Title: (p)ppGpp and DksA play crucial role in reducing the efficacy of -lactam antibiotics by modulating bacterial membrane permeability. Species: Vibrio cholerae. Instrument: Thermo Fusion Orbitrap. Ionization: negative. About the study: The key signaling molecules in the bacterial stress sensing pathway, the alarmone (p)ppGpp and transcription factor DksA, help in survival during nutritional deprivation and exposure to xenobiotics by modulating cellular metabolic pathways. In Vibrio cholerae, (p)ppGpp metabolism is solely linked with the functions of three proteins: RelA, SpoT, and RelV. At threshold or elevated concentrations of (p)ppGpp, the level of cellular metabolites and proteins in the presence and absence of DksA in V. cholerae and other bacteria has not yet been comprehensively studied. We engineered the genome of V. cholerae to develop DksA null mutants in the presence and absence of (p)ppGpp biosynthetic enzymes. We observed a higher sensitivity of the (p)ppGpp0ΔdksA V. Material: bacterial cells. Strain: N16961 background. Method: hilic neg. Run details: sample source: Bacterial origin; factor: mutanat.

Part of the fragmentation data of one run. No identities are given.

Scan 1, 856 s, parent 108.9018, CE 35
(68.3538 98%) (70.8075 100%)
(72.2635 82%) (73.2069 98%)
(82.6567 93%) (93.4133 91%)
(96.0774 99%) (102.2667 90%)

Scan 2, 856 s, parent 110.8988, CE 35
(56.1736 91%) (57.2210 87%)
(62.2817 100%) (65.4011 95%)
(67.4936 93%) (68.7881 97%)
(71.0929 93%) (86.2833 82%)
(90.1716 90%) (91.2926 92%)
(96.7925 93%) (105.2340 95%)

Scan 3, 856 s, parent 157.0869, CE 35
(59.0135 100%)

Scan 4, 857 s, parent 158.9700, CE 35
(59.0135 100%) (60.0167 5%)
(61.0176 7%)

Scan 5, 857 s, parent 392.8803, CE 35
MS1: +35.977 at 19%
(59.0135 100%) (69.0512 20%)
(95.0988 20%) (272.8901 20%)
(280.1094 19%)

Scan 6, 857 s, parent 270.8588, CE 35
(59.0378 46%) (59.6969 58%)
(61.7107 47%) (66.2293 44%)
(86.7522 42%) (97.6207 52%)
(116.8209 45%) (125.1090 43%)
(133.3359 45%) (143.3561 45%)
(173.5545 100%) (240.8219 51%)
(249.6742 41%)

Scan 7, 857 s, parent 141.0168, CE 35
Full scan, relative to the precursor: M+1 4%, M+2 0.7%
(59.0135 100%)

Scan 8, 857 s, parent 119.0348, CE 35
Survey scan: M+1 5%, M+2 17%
(59.0136 100%)

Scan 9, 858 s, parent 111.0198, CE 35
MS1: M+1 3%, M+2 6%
(72.2118 29%) (84.5515 28%)
(90.8489 29%) (97.3001 33%)
(103.5555 26%) (111.0194 100%)

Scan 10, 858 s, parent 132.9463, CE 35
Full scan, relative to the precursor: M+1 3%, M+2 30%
(51.8468 14%) (55.1107 14%)
(55.4294 15%) (59.0135 100%)
(59.0150 25%) (62.5441 13%)
(64.3210 15%) (71.3397 13%)
(72.4407 15%) (76.1254 15%)
(81.7628 16%) (106.8353 13%)
(109.5672 13%) (114.7626 15%)
(115.0028 16%)

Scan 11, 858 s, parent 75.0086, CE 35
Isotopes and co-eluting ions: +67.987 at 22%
(53.0595 53%) (59.0657 57%)
(63.7039 43%) (75.0084 100%)

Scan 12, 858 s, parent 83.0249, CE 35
(74.2005 60%) (83.0247 100%)

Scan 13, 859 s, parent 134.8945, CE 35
(59.0134 85%) (74.0202 40%)
(91.1215 38%) (92.0249 56%)
(99.9255 39%) (107.0357 57%)
(134.8942 100%)

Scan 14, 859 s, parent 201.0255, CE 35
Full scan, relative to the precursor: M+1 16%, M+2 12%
(59.0135 100%) (107.0351 9%)
(124.0183 10%) (161.0464 9%)

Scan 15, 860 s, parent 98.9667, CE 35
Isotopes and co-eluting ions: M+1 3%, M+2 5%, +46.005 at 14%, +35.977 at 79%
(55.1240 23%) (59.0135 41%)
(60.9928 100%) (80.2651 21%)
(82.0471 21%) (84.6553 21%)
(86.7960 21%)

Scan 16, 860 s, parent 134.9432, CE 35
(59.0135 100%) (63.9282 41%)
(72.9792 36%) (94.9425 38%)
(107.0352 43%) (107.8640 43%)
(118.9728 44%) (120.0368 39%)

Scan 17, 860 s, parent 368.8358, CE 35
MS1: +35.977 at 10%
(58.0269 78%) (59.0133 100%)
(134.9126 72%) (141.0205 66%)
(148.9548 87%) (192.1469 71%)
(206.0277 77%) (243.2210 72%)

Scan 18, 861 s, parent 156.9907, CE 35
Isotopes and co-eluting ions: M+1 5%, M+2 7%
(59.0135 100%)

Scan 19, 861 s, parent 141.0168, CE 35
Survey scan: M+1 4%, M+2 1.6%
(59.0135 100%)

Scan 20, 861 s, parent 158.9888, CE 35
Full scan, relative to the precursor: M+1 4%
(59.0135 100%) (60.0168 4%)
(61.0176 5%)

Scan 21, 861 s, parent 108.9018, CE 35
(50.8194 81%) (52.3668 90%)
(54.7698 98%) (58.4965 100%)
(60.8104 80%) (86.2819 82%)

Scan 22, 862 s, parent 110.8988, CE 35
(50.3241 100%) (53.4741 93%)
(58.6456 89%) (58.8619 88%)
(70.4714 100%) (89.1085 93%)
(92.5580 93%) (100.2867 89%)
(107.7604 95%)

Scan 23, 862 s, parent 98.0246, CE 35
(53.5885 53%) (59.2127 51%)
(69.3384 52%) (70.3341 52%)
(98.0244 100%)

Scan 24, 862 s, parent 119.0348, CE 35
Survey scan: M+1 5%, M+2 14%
(59.0135 100%)

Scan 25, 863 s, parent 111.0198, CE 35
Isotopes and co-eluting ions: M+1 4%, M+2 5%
(51.0388 38%) (60.7410 34%)
(64.4268 35%) (64.7846 39%)
(66.5537 40%) (66.9955 32%)
(111.0195 100%)

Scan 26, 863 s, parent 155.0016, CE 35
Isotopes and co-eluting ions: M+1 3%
(59.0135 100%) (76.9697 3%)

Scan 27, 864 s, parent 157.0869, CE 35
(59.0135 100%)

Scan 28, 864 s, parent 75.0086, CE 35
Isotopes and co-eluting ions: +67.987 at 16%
(53.7726 34%) (54.3253 39%)
(54.7461 37%) (55.9435 32%)
(57.5006 33%) (59.5587 35%)
(59.9104 31%) (60.3454 34%)
(60.7990 35%) (72.0947 34%)
(75.0083 100%)

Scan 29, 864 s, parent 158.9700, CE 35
(59.0135 100%) (60.0167 4%)
(61.0177 4%) (149.9866 2%)
(149.9992 2%) (150.0117 2%)

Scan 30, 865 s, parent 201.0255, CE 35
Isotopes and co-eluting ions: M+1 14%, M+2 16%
(59.0135 100%) (68.9009 10%)
(117.9615 9%) (153.9608 10%)
(169.9393 12%)
